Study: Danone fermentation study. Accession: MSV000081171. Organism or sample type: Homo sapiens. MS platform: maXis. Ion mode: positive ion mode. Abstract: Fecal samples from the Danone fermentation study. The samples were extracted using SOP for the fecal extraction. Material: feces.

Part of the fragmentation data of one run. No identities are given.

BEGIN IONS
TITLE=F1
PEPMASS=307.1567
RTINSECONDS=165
105.032 32
106.029 17
136.074 15
152.073 20
158.029 19
164.071 100
165.081 16
177.126 15
182.082 35
195.071 15
203.120 17
206.125 15
209.095 21
217.042 20
231.097 16
233.039 18
233.075 23
262.123 23
265.137 15
279.068 17
286.068 17
289.137 30
END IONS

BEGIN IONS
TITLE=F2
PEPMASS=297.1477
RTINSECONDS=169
97.028 29
99.083 25
123.080 25
141.062 29
172.085 23
177.075 26
182.057 21
183.075 24
208.082 29
211.077 58
219.082 46
223.076 53
225.085 20
237.091 100
249.147 32
258.085 41
261.123 21
279.137 62
280.142 32
281.137 30
290.115 24
295.150 23
END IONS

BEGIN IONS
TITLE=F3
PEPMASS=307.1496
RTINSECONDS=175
117.068 5
126.838 8
149.025 9
150.984 6
160.071 8
166.095 5
195.004 5
195.039 9
201.106 6
214.075 5
219.083 5
220.084 6
223.116 6
239.000 5
239.058 6
242.189 7
248.080 5
263.135 6
289.271 6
290.098 5
305.136 21
307.153 100
END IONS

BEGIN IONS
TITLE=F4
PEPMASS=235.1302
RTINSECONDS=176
90.950 5
101.057 6
123.054 13
128.066 11
137.019 5
147.039 6
151.071 9
151.113 5
156.059 6
163.144 7
173.051 6
179.994 6
185.924 7
187.051 7
193.122 7
210.925 7
212.933 9
217.072 5
217.106 8
218.097 6
225.088 12
235.129 100
END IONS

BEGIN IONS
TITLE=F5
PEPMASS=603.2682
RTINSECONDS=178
209.049 3
227.058 15
228.061 3
245.069 31
246.071 2
263.081 29
264.085 4
281.092 4
365.126 2
415.164 100
416.170 15
417.162 3
433.172 5
END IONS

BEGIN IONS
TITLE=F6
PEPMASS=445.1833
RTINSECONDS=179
105.070 5
169.129 11
185.098 6
233.078 9
252.098 5
257.206 5
263.073 8
266.073 5
267.101 5
268.102 6
273.161 6
340.762 5
351.140 6
354.203 6
380.192 9
387.108 5
389.172 7
404.076 5
443.127 14
443.207 7
443.253 15
445.182 100
END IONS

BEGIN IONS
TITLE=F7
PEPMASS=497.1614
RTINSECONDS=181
107.049 100
108.051 20
145.065 19
147.082 16
161.100 14
181.047 16
207.031 17
225.048 12
268.099 23
281.154 66
299.161 33
306.134 14
309.172 13
313.124 11
317.167 18
318.168 11
337.104 14
339.114 11
482.230 15
495.223 13
495.256 13
497.163 91
END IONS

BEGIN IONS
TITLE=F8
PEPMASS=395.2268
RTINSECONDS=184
80.058 12
89.059 100
107.068 20
123.075 12
124.080 20
133.086 61
134.089 16
144.079 30
149.059 13
152.044 13
153.100 12
166.094 34
177.113 40
188.103 29
194.085 12
210.116 44
221.137 21
234.906 12
265.166 18
276.116 12
342.180 12
393.195 29
END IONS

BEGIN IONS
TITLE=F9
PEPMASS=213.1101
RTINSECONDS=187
105.033 27
106.037 28
107.040 3
149.059 45
150.062 100
151.065 6
213.109 11
END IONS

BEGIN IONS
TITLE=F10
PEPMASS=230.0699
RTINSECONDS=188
77.038 3
95.048 1
105.009 2
105.033 62
106.035 7
117.000 2
145.016 2
149.060 17
150.063 11
160.990 8
163.026 6
179.001 14
180.004 1
181.037 4
197.012 21
198.012 2
207.055 5
215.022 28
216.028 4
217.027 1
225.065 5
230.069 100
END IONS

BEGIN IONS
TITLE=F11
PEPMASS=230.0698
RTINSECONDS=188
77.039 2
95.050 1
105.033 51
106.037 5
145.016 2
149.060 17
150.063 11
151.065 2
160.990 4
163.027 7
179.002 13
181.038 6
196.980 1
197.011 21
198.014 2
207.056 5
208.061 1
212.093 1
215.023 36
216.027 2
225.064 5
230.070 100
END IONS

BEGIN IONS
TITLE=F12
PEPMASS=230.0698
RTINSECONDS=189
95.048 4
105.009 2
105.034 66
106.039 9
137.010 2
145.024 2
146.027 2
149.059 23
150.063 14
160.993 5
163.027 12
166.002 2
179.002 15
181.040 6
182.040 2
186.098 2
197.012 33
207.053 9
208.059 2
215.022 42
225.066 5
230.069 100
END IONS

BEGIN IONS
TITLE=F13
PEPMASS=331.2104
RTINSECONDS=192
94.063 3
105.034 7
107.050 2
107.084 4
110.893 2
126.089 2
149.060 100
150.063 9
155.104 3
187.091 3
198.114 2
207.096 3
226.106 3
230.074 3
235.057 2
261.138 3
295.196 2
318.969 3
321.043 3
329.132 5
329.192 8
331.211 78
END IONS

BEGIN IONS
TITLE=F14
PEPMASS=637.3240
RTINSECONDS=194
198.117 16
251.159 14
265.144 12
269.126 9
281.192 9
285.159 18
293.134 11
295.119 10
295.150 9
323.147 14
337.108 18
343.133 9
343.166 82
344.173 100
345.127 11
345.152 14
424.235 10
427.131 11
469.253 14
633.828 14
635.310 9
637.322 81
END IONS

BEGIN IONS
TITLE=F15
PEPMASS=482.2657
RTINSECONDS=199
83.084 5
139.065 4
155.096 7
163.090 4
164.070 5
166.087 3
168.100 11
180.102 8
194.102 5
195.110 6
338.099 4
339.169 12
340.172 4
355.161 4
356.162 6
357.182 12
359.146 3
369.096 4
462.244 5
479.246 4
480.246 14
482.265 100
END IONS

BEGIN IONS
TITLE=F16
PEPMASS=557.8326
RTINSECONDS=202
89.060 44
133.083 96
177.113 60
183.078 35
210.111 33
243.116 34
243.155 35
265.168 37
277.092 54
337.102 45
370.774 28
434.228 34
443.129 34
450.692 30
547.351 43
549.349 37
549.804 37
550.333 30
550.829 30
555.186 34
556.241 35
557.835 100
END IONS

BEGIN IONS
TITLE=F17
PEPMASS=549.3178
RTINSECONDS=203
80.054 3
87.044 2
89.059 12
133.065 2
133.084 9
144.078 5
155.102 2
166.088 3
177.111 10
188.099 3
199.098 3
210.116 6
221.137 4
232.128 4
233.079 14
254.143 8
293.174 3
337.105 100
338.109 20
339.109 4
546.790 3
549.319 5
END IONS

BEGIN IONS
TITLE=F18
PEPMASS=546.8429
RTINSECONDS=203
89.058 9
99.087 3
102.065 2
133.087 14
166.092 3
177.110 8
179.105 2
188.105 8
192.098 2
221.139 6
230.158 2
232.125 2
233.078 13
233.116 4
254.137 3
337.104 100
338.106 25
399.104 2
443.886 2
471.071 3
538.837 3
545.311 2
END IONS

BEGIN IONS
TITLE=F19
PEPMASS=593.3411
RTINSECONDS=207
89.059 63
131.048 25
133.084 100
166.090 36
177.112 70
188.104 32
210.118 29
232.125 35
254.140 48
276.157 50
307.168 77
337.107 47
343.168 71
344.172 27
345.179 66
346.181 45
349.175 30
365.135 38
468.248 51
470.257 32
591.310 74
591.370 26
END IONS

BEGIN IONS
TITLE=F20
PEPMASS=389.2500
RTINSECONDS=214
131.051 2
161.134 3
167.072 2
203.084 2
227.133 4
299.192 2
308.100 2
320.068 3
329.125 2
331.219 2
337.107 3
348.898 2
355.193 3
359.132 2
369.132 8
373.198 4
373.289 2
387.070 2
387.155 3
387.229 3
387.278 2
389.250 100
END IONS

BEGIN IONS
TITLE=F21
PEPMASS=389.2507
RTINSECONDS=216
79.053 4
125.025 6
133.104 5
147.043 4
149.095 5
159.109 3
171.076 4
195.057 4
217.082 25
235.096 5
243.117 4
262.049 4
272.033 5
279.098 5
293.177 5
309.081 5
333.245 5
371.656 5
387.138 5
387.187 9
387.238 15
389.249 100
END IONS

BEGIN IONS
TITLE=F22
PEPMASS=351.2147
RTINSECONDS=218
87.050 2
113.099 2
124.084 2
133.106 2
167.041 2
200.927 2
205.124 2
229.194 2
248.091 2
263.091 3
263.136 2
274.062 2
274.138 2
281.121 2
289.174 2
290.202 2
291.152 2
300.253 2
333.212 4
349.165 8
349.196 22
351.212 100
END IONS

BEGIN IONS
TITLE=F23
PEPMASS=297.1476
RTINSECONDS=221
99.079 28
157.022 12
165.069 13
174.106 13
178.078 15
182.073 15
195.083 19
197.062 14
199.074 27
209.113 35
211.073 30
218.073 17
219.085 13
221.065 18
223.072 25
237.092 57
238.094 16
279.139 81
280.141 26
295.148 12
295.200 15
297.145 100
END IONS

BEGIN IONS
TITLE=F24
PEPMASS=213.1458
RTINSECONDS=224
105.032 16
108.088 8
109.101 8
125.004 7
125.988 8
135.003 6
136.122 11
143.039 8
149.061 7
150.063 22
153.091 8
167.011 10
167.949 6
175.143 7
176.156 12
180.033 8
190.975 13
195.077 11
197.100 8
203.026 7
206.976 6
213.145 100
END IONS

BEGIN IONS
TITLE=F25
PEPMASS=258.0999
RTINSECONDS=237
95.092 6
105.033 47
106.036 17
117.002 6
117.092 12
145.067 11
160.990 20
163.076 46
164.082 35
166.056 11
179.001 23
191.059 18
197.012 70
197.087 19
206.087 20
209.071 17
215.023 69
216.025 12
221.122 7
239.114 7
255.054 7
258.101 100
END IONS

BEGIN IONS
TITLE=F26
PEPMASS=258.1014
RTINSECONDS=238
105.034 20
106.035 3
112.988 3
117.089 4
145.072 5
160.992 10
163.077 19
164.079 18
179.001 21
189.041 4
191.058 3
197.012 38
197.083 27
206.089 8
207.050 3
209.068 5
215.022 55
216.023 6
231.091 3
239.127 3
240.133 7
258.101 100
END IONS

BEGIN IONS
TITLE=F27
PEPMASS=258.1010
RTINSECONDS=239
105.033 17
106.036 3
117.092 10
118.096 3
154.073 3
160.990 10
163.076 15
164.078 15
173.045 2
177.065 3
179.001 19
191.056 3
197.012 40
197.082 13
206.084 8
209.068 6
215.022 42
239.125 6
240.132 4
249.101 2
255.054 3
258.101 100
END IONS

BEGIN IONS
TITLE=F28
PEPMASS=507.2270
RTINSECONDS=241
159.118 6
197.019 6
225.082 8
227.124 6
243.092 6
251.097 6
261.109 32
262.127 7
267.157 76
268.160 14
269.105 14
275.119 9
287.116 33
305.127 56
306.126 9
324.145 6
385.190 7
389.703 6
485.266 6
505.270 7
505.308 8
507.225 100
END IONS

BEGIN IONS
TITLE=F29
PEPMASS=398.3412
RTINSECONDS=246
116.068 1
123.046 1
147.043 1
149.058 2
163.037 2
175.039 12
207.111 1
233.094 1
245.117 9
246.118 3
258.190 1
282.159 1
291.156 1
309.222 1
327.085 2
327.112 2
328.086 2
336.029 2
382.309 2
396.276 1
396.326 6
398.342 100
END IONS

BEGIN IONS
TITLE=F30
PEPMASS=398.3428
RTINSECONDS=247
85.048 2
133.104 3
135.049 2
144.018 2
163.078 2
175.040 11
180.079 3
197.012 2
233.081 3
245.116 7
247.021 3
267.139 2
275.100 2
281.094 3
304.107 2
305.133 2
329.203 2
373.047 2
374.052 2
379.151 3
396.321 9
398.343 100
END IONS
